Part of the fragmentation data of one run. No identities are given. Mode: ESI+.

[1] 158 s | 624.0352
289.9428:5 331.9517:5 391.9801:4 393.9674:6 413.9736:8 475.9922:6 477.9866:9 540.0018:10 558.0111:6 622.0270:100 624.0358:6

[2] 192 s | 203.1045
144.0809:4 203.1037:100

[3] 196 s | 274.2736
256.2643:4 274.2731:100

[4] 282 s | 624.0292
393.9740:7 475.9853:4 540.0063:11 558.0219:9 622.0288:100 624.0257:9

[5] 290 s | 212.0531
109.0105:29 212.0522:100

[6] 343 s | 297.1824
297.1440:6 297.1823:100

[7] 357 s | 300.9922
108.0010:9 135.0164:5 137.0092:8 165.9770:76 166.9844:38 167.9722:8 300.9922:100

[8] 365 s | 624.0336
337.1048:6 413.9642:8 457.9752:5 477.9847:10 539.9997:13 558.0195:9 622.0267:100

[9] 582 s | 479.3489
105.0690:100 121.0396:11 149.1306:13 283.1284:8 284.1433:75 300.1748:18 362.1886:67 363.1922:12 377.2114:22 378.2202:57 399.2429:12 479.3467:17

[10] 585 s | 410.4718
409.3100:17 410.3149:17 410.4731:100

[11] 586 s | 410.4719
409.2537:10 409.3030:20 410.2850:16 410.3127:19 410.4718:100

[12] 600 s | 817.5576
171.0051:4 301.1396:15 413.2674:100 413.3315:6 414.2689:31 425.2635:10 426.2704:4 427.2821:85 428.2836:30 429.2389:6 429.2840:5

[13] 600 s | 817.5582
301.1411:12 413.2672:100 414.2704:27 415.2713:6 425.2634:8 426.2726:5 427.2822:79 428.2852:27 429.2891:4

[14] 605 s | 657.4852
172.0970:48 173.1006:7 186.1093:6 194.0812:9 254.0994:100 255.1010:14 427.2773:18 655.4083:6 657.4819:16

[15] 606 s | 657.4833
172.0974:40 173.0983:8 186.1106:5 254.0996:100 255.1024:8 427.2814:13 428.2802:11 655.4191:5 657.4857:11

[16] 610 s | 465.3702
427.2816:100 428.2820:19 465.3695:41

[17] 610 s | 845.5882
315.1535:8 427.2810:100 428.2845:27 429.2925:7 437.3375:4 439.2814:45 440.2854:15 441.2964:67 442.2988:15 443.2990:8

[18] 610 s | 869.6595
427.2825:29 428.2837:17 463.2990:6 463.3513:7 464.3482:5 465.2115:6 465.3704:100 466.3725:42 466.5265:9 467.3535:6 467.3827:6 467.5411:8 480.3807:5 483.3736:6 811.4507:6

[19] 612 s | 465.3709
427.2832:100 427.3494:5 428.2845:18 463.3448:6 465.3713:38

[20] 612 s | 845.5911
315.1581:4 427.2817:100 428.2855:34 429.2870:4 439.2832:28 440.2862:13 441.2982:71 442.3014:24 443.3048:5

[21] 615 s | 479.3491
135.1173:6 147.1146:7 315.1548:5 413.2579:5 423.3199:10 437.3412:6 439.2809:18 440.2884:10 441.2979:100 442.2970:11 479.3421:7

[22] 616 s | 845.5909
315.1571:6 427.2827:97 428.2855:28 429.2879:4 439.2821:15 440.2864:5 441.2985:100 442.3013:27 443.3036:6

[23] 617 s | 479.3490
423.3290:6 439.2820:22 440.2798:8 441.2972:100 442.3012:11

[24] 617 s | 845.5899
315.1546:4 427.2828:84 428.2848:22 429.2877:4 439.2811:6 441.2981:100 442.3010:26 443.3042:4

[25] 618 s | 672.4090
172.0959:56 173.0982:7 186.1154:8 194.0760:11 254.1003:100 255.1015:15 268.1162:7 315.1506:5 441.2968:13 442.3052:8

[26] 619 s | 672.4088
172.0966:46 173.0968:5 186.1120:5 194.0813:13 254.1003:100 255.1072:8 441.2960:8 442.3050:5

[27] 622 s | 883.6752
313.2853:6 441.2962:57 442.2998:12 461.3438:12 463.2925:8 463.3577:14 464.2447:6 464.3574:10 465.3680:100 466.3708:23 466.5376:14 467.3473:9 467.3809:12 467.5359:12 468.3844:5

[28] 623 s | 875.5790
441.2981:38 442.2957:15 453.2993:25 453.3675:7 454.3074:6 455.3087:6 455.3477:5 457.2718:100 458.2782:34 459.2697:14 459.3117:7 460.2755:15 461.3361:6 871.5832:5

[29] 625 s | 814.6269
313.2734:6 396.3235:12 397.3211:5 441.2964:100 442.2965:32 443.3001:9

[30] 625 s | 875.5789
441.2995:18 442.3065:11 443.2982:5 453.2962:17 454.3018:11 455.3117:5 457.2729:100 458.2764:25 459.2735:10 459.3333:9 460.2756:5

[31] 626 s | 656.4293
172.0981:9 235.0248:11 240.0854:11 249.0375:10 250.0466:11 263.0586:12 279.0480:9 289.0734:28 291.0674:15 305.1042:27 306.1076:9 307.1020:23 337.0214:9 351.1116:19 393.2099:9 441.2923:18 456.2818:12 456.7816:12 457.2816:9 597.2720:14 598.2718:11 656.4294:100

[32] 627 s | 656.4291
240.0843:14 247.0240:14 249.0394:29 251.0386:14 253.0346:10 255.0313:9 261.0392:15 275.0568:15 277.0667:14 289.0726:24 291.0688:15 293.0771:10 305.1049:60 306.1065:17 307.0976:28 351.1061:20 441.2975:9 456.2792:15 456.7801:18 597.2739:31 599.2663:11 656.4320:100

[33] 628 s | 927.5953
111.1143:5 441.2971:100 442.2999:35 443.2991:12 508.5817:5 509.2842:11 509.3506:5 510.2896:12 510.5589:7 859.6091:7

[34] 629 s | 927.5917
441.2963:100 442.3018:31 443.3039:11 507.3796:7 509.2865:21 509.3878:9 509.5660:4 513.3330:5 859.6001:6

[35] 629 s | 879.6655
457.2705:15 458.2751:8 459.2661:6 461.3606:100 462.3634:28 463.3636:6

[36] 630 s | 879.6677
441.2970:4 457.2704:18 458.2749:12 459.2731:7 461.3611:100 462.3637:29 463.3657:7 465.3725:5

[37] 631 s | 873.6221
315.1563:10 441.2988:100 442.3038:27 443.3031:4 453.2990:44 454.3001:13 455.3148:84 456.3163:24 457.2740:41 458.2769:15 459.2793:4

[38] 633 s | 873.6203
315.1566:5 441.2974:100 442.3009:28 443.3036:7 453.2973:18 454.3000:6 455.3131:82 456.3169:24 457.2711:15

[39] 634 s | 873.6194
315.1570:7 441.2977:100 442.3006:29 443.3026:4 453.2968:12 454.2982:4 455.3130:100 456.3156:29 457.2699:5 457.3169:5

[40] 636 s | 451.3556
175.0141:100 449.3223:25 451.3563:21

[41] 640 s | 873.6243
441.2994:95 442.3021:29 455.3153:100 456.3178:29 457.3197:5

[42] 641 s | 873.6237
315.1567:4 441.2995:100 442.3022:23 455.3152:99 456.3176:29

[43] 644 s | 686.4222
172.0964:49 173.0986:4 186.1108:8 187.1148:5 194.0774:8 252.1283:5 254.1004:100 255.1062:21 268.1155:9 455.3081:16 456.3125:7 683.3900:5

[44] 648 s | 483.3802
145.0171:5 238.0088:5 247.0288:5 441.2981:100 442.3015:14 443.3031:6 480.5138:11 481.2661:6 481.3678:6 481.5193:6

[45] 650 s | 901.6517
329.1707:7 343.1968:4 455.3142:100 456.3197:34 457.3170:12 465.3667:12 466.3755:7 466.5286:5 467.3125:33 467.3873:18 468.3070:8 468.3877:7 469.3288:59 469.3932:8 470.3342:30 471.2842:29 472.2888:18 538.2524:6 626.2706:4 899.6224:4 901.6502:6

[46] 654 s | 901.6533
455.3130:100 456.3182:30 457.3203:6 467.3130:5 469.3294:89 470.3329:31 471.2904:6 471.3358:5

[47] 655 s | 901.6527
329.1738:4 455.3134:85 456.3161:26 457.3184:10 469.3293:100 470.3319:32

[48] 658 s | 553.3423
123.0928:9 124.0866:25 441.2115:14 455.3114:12 497.2774:100 498.2820:28 499.2815:5 515.2980:5 550.6321:8 551.4981:5

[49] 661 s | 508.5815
469.3290:100 470.3318:23 471.3367:4 508.5782:11

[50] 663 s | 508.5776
465.3723:4 467.3817:5 469.3295:100 470.3303:30 508.5784:11

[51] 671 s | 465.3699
127.1102:41 197.1160:42 241.0780:29 242.0856:33 376.1688:27 463.3552:54 465.3672:100

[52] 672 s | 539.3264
300.2638:2 360.2577:2 399.1683:15 400.1750:3 469.3311:10 470.3334:3 471.3271:2 482.5195:4 498.3927:2 519.3767:2 536.5991:6 537.3854:4 537.4249:5 537.5620:4 537.6190:3 539.3267:100

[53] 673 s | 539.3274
107.0833:4 193.1213:3 240.2707:2 254.2940:2 282.3181:4 286.3073:3 379.1914:3 399.1702:15 400.1768:3 469.3316:12 470.3361:9 497.2890:3 536.5687:2 536.6153:4 537.4279:2 537.6067:4 539.3270:100

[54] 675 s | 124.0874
107.0612:5 124.0871:100

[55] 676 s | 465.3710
376.1668:27 463.3017:22 463.3507:34 465.3693:100

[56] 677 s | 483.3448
172.0974:26 173.1015:4 186.1183:3 194.0795:3 254.0999:13 480.3813:3 480.5534:9 481.3984:12 483.3436:100

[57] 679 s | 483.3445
109.1002:6 127.1096:3 172.0942:8 197.1180:7 254.1003:12 480.3898:3 480.5452:3 481.3355:5 481.4031:8 481.5510:5 483.3433:100

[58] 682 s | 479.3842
254.0973:45 284.2934:25 437.3234:36 441.2852:22 477.2928:22 477.3617:49 479.3902:100

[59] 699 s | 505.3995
256.2632:100 284.2953:30 463.3505:33 465.3633:31 467.3788:63 503.3802:57 503.4508:46 503.4870:32 505.4004:46

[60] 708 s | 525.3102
254.2802:6 273.0260:5 481.3978:8 482.4058:6 507.4188:4 522.5974:63 523.3983:4 523.5987:22 525.3088:100

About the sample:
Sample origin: Cyanobacteria
MS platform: maXis
Data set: Cyanobacteria Plate 32 33 34
